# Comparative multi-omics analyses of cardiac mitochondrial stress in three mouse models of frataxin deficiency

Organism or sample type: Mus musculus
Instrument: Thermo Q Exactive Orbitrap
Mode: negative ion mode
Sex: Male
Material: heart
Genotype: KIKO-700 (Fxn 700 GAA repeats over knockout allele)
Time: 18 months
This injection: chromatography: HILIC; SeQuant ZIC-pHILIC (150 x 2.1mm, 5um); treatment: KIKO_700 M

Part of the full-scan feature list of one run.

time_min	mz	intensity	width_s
6.21	277.144	1.3e4	44
6.23	213.124	1.0e5	15
6.23	138.056	5.2e4	18
6.23	172.061	2.6e4	153
6.23	145.025	1.6e4	40
6.25	263.117	4.4e4	14
6.25	195.087	3.0e4	14
6.25	265.114	1.5e4	8
6.25	139.023	1.4e4	13
6.25	229.098	1.4e4	5
6.25	142.996	1.2e4	27
6.27	138.031	4.3e4	49
6.27	128.031	2.4e4	25
6.27	178.880	2.3e4	26
6.29	379.101	4.8e4	10
6.29	245.077	2.9e4	15
6.31	213.186	1.3e4	15
6.33	125.047	2.4e4	27
6.33	165.055	1.8e4	115
6.33	308.073	1.8e4	9
6.36	268.976	2.0e4	12
6.36	244.985	1.8e4	65
6.36	329.085	1.6e4	13
6.36	302.012	1.6e4	13
6.38	136.028	8.3e4	15
6.38	100.961	5.4e4	121
6.38	110.001	4.5e4	82
6.38	109.008	4.2e4	148
6.38	148.906	4.1e4	28
6.38	152.012	2.0e4	35
6.38	151.021	1.5e4	41
6.40	171.008	1.0e5	14
6.40	277.043	4.3e4	17
6.40	173.005	3.1e4	14
6.40	369.038	2.6e4	10
6.40	194.049	2.3e4	14
6.40	177.048	1.6e4	15
6.40	108.020	1.4e4	46
6.42	293.020	8.6e4	15
6.42	194.987	6.2e4	15
6.42	149.010	3.4e4	103
6.42	157.013	3.1e4	15
6.42	451.041	2.9e4	12
6.42	381.028	2.6e4	17
6.42	114.030	1.8e4	137
6.42	250.948	1.7e4	10
6.42	533.044	1.7e4	10
6.42	276.990	1.6e4	12
6.42	118.059	1.3e4	31
6.44	299.037	1.4e5	18
6.44	146.908	8.7e4	29
6.44	359.046	7.5e4	15
6.44	274.993	4.9e4	17
6.44	109.001	3.3e4	31
6.44	397.005	3.0e4	18
6.44	350.979	1.9e4	18
6.44	397.036	1.7e4	9
6.44	457.058	1.7e4	9
6.44	457.027	1.6e4	14
6.44	117.075	1.5e4	49
6.44	315.002	1.3e4	14
6.44	168.005	1.3e4	9
6.44	335.001	1.2e4	12
6.46	375.055	5.7e4	14
6.46	190.072	4.0e4	17
6.46	183.007	2.5e4	17
6.46	296.975	2.1e4	17
6.46	232.999	1.8e4	15
6.46	221.012	1.6e4	12
6.46	239.016	1.4e4	9
6.48	375.023	7.7e4	17
6.48	321.019	6.4e4	17
6.48	155.874	1.6e4	10
6.51	149.945	1.5e4	13
6.53	98.967	8.7e4	19
6.53	112.015	4.7e4	211
6.53	135.895	3.7e4	23
6.53	202.029	2.1e4	19
6.53	125.007	1.3e4	12
6.55	136.891	1.0e5	23
6.55	210.983	7.7e4	26
6.55	109.000	4.2e4	41
6.55	283.082	2.8e4	14
6.55	150.002	2.1e4	65
6.55	151.009	1.3e4	10
6.57	99.006	1.1e5	92
6.57	204.067	3.7e4	13
6.57	226.083	2.7e4	12
6.57	132.900	1.9e4	21
6.57	107.956	1.4e4	46
6.59	381.009	6.1e4	23
6.59	365.031	5.0e4	19
6.59	441.017	2.3e4	22
6.59	204.034	2.2e4	13
6.59	132.868	1.5e4	10
6.59	124.015	1.5e4	88
6.59	177.048	1.4e4	22
6.61	283.028	1.1e5	27
6.61	138.031	4.0e4	21
6.61	305.023	3.7e4	22
6.61	359.015	3.5e4	36
6.61	246.981	3.3e4	22
6.61	168.836	2.9e4	21
6.61	447.035	2.7e4	10
6.61	263.012	2.5e4	21
6.61	204.971	2.2e4	25
6.61	338.998	2.1e4	21
6.61	258.984	1.7e4	19
6.61	123.028	1.6e4	90
6.61	236.992	1.5e4	71
6.61	209.989	1.5e4	21
6.64	149.988	5.7e4	14
6.64	164.994	3.0e4	56
6.64	463.012	2.6e4	19
6.64	172.830	2.2e4	19
6.64	456.995	2.0e4	23
6.64	356.965	2.0e4	16
6.64	523.020	1.7e4	10
6.64	150.948	1.5e4	14
6.64	340.987	1.4e4	9
6.64	181.050	1.3e4	22
6.66	109.006	8.8e4	5
6.66	128.038	5.4e4	8
6.66	181.009	5.4e4	31
6.66	172.098	3.2e4	19
6.66	256.996	2.9e4	28
6.66	228.064	2.4e4	12
6.66	162.023	2.3e4	16
6.66	178.978	1.9e4	87
6.66	272.125	1.9e4	10
6.68	141.023	1.8e4	10
6.68	252.109	1.7e4	10
6.68	177.048	1.6e4	15
6.68	151.021	1.3e4	22
6.70	138.031	4.1e4	39
6.70	274.962	2.9e4	21
6.70	109.001	2.8e4	38
6.70	204.000	1.7e4	25
6.72	110.001	3.1e4	84
6.72	136.015	2.2e4	147
6.72	187.010	1.5e4	37
6.74	164.064	2.7e4	13
6.74	301.980	1.8e4	19
6.74	320.171	1.6e4	8
6.76	322.061	6.2e4	13
6.76	404.064	4.3e4	12
6.76	164.078	3.5e4	15
6.76	388.086	2.6e4	13
6.76	486.066	2.3e4	10
6.76	116.043	1.7e4	35
6.76	203.029	1.4e4	46
6.76	112.056	1.3e4	10
6.76	119.025	1.3e4	23
6.79	170.833	4.6e4	22
6.79	222.030	2.9e4	12
6.79	328.078	2.4e4	10
6.81	246.075	1.2e5	17
6.81	147.045	9.3e4	14
6.81	149.989	5.7e4	21
6.81	306.083	5.3e4	14
6.81	254.015	4.4e4	17
6.81	128.030	2.5e4	106
6.81	186.041	1.6e4	46
6.81	252.088	1.5e4	9
6.81	470.089	1.5e4	10
6.81	234.976	1.5e4	29
6.81	165.069	1.4e4	10
6.81	241.035	1.3e4	9
6.81	269.026	1.3e4	12
6.81	160.025	1.3e4	12
6.83	249.049	6.0e4	14
6.83	155.035	2.6e4	124
6.83	224.056	1.4e4	13
6.85	164.066	2.5e4	11
6.85	242.007	2.2e4	33
6.85	128.031	1.9e4	47
6.85	163.999	1.4e4	86
6.87	143.991	6.8e4	36
6.87	358.150	1.7e4	13
6.87	177.034	1.3e4	79
6.89	201.088	6.2e4	14
6.89	121.031	2.4e4	200
6.89	302.135	2.2e4	13
6.89	101.981	1.3e4	24
6.91	163.018	4.1e4	14
6.91	103.004	3.2e4	28
6.91	338.088	2.8e4	6
6.91	142.996	2.0e4	24
6.91	144.981	1.5e4	15
6.91	502.121	1.5e4	10
6.91	320.088	1.5e4	10
6.91	426.136	1.4e4	11
6.93	172.958	2.1e4	22
6.93	404.141	2.0e4	14
6.93	192.103	1.4e4	31
6.96	94.981	2.3e4	21
6.96	139.023	1.5e4	40
6.96	144.045	1.4e4	75
6.98	130.082	1.1e5	9
6.98	213.124	9.7e4	12
